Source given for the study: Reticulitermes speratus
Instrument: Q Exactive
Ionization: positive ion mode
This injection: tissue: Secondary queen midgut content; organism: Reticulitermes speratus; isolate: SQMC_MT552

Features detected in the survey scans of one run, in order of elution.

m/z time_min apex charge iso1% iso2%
458.8737 14.72 2.4e4 - - -
245.2264 14.75 5.5e4 - - -
438.3790 14.75 5.4e4 - - -
439.8919 14.75 3.0e4 - - -
335.2219 14.75 2.4e4 - - -
350.9618 14.75 2.2e4 - - -
297.2900 14.78 7.2e4 - - -
828.5163 14.82 2.5e4 - - -
784.4903 14.82 2.4e4 - - -
492.3239 14.85 5.6e4 - - -
377.0186 14.85 2.4e4 - - -
239.1641 14.85 2.3e4 - - -
320.9444 14.88 2.4e4 - - -
304.2658 14.92 3.9e4 - - -
306.8942 14.94 2.3e4 - - -
352.3209 14.97 1.1e5 1 31 -
312.3624 14.97 6.6e4 1 30 -
502.2906 15.01 4.8e4 - - -
287.0738 15.06 6.5e4 - - -
675.4425 15.06 2.8e4 - - -
530.2856 15.16 7.1e4 - - -
367.2842 15.16 3.1e4 - - -
674.4393 15.19 6.4e4 - - -
241.2036 15.19 3.0e4 - - -
386.2538 15.19 2.3e4 - - -
350.8926 15.22 2.7e4 - - -
269.2110 15.24 3.3e4 - - -
436.3421 15.24 2.7e4 - - -
254.8811 15.24 2.2e4 - - -
653.4150 15.28 2.5e4 - - -
425.9143 15.31 2.7e4 - - -
433.8416 15.31 2.4e4 - - -
355.1057 15.31 2.3e4 - - -
346.9844 15.31 2.2e4 - - -
321.2058 15.35 2.6e4 - - -
359.8904 15.35 2.5e4 - - -
328.0114 15.35 2.4e4 - - -
702.5362 15.35 2.1e4 - - -
513.8428 15.38 3.9e4 - - -
228.1958 15.42 1.1e5 1 23 -
357.9270 15.42 4.8e4 - - -
247.0864 15.42 2.5e4 - - -
314.9434 15.45 3.8e4 - - -
499.2052 15.45 2.8e4 - - -
396.2509 15.45 2.4e4 - - -
334.9119 15.45 2.3e4 - - -
339.1314 15.51 2.6e4 - - -
239.1640 15.51 2.4e4 - - -
450.8260 15.54 2.2e4 - - -
280.2635 15.58 9.5e4 1 30 -
834.2396 15.63 2.7e4 - - -
314.8501 15.63 2.5e4 - - -
632.3925 15.63 2.3e4 - - -
414.2696 15.63 2.3e4 - - -
349.9469 15.66 3.7e4 - - -
687.2015 15.66 2.3e4 - - -
352.3209 15.68 7.8e4 - - -
329.1206 15.68 5.5e4 - - -
653.4153 15.72 2.4e4 - - -
435.3950 15.72 2.2e4 - - -
573.9004 15.80 6.0e4 - - -
332.2795 15.80 4.1e4 - - -
355.1057 15.80 3.4e4 - - -
676.2980 15.80 2.5e4 - - -
389.2831 15.86 1.0e5 1 31 -
394.2386 15.86 4.0e4 - - -
410.2126 15.86 3.4e4 - - -
396.2511 15.86 3.0e4 - - -
415.3418 15.86 2.7e4 - - -
422.2902 15.86 2.6e4 - - -
374.8648 15.86 2.3e4 - - -
286.8918 15.91 2.5e4 - - -
297.0825 15.91 2.4e4 - - -
262.0690 15.91 2.2e4 - - -
380.9486 15.94 2.5e4 - - -
371.3156 15.97 2.4e4 - - -
533.8426 16.01 2.9e4 - - -
512.3310 16.04 2.6e4 - - -
517.3720 16.04 2.2e4 - - -
458.8737 16.06 2.2e4 - - -
357.2358 16.10 3.0e4 - - -
342.9035 16.10 2.5e4 - - -
352.3209 16.12 5.7e4 - - -
516.3687 16.12 5.5e4 - - -
565.3625 16.12 2.7e4 - - -
480.2342 16.16 2.1e4 - - -
430.3893 16.18 4.4e4 - - -
746.5634 16.18 2.4e4 - - -
321.2061 16.18 2.3e4 - - -
428.3735 16.20 3.7e4 - - -
476.3066 16.20 2.6e4 - - -
246.1700 16.20 2.1e4 - - -
222.1700 16.22 2.4e4 - - -
323.9317 16.22 2.4e4 - - -
277.9099 16.22 2.1e4 - - -
377.0185 16.25 2.4e4 - - -
485.8347 16.32 2.6e4 - - -
304.1757 16.32 2.4e4 - - -
284.3312 16.35 4.5e4 - - -
366.8652 16.35 3.9e4 - - -
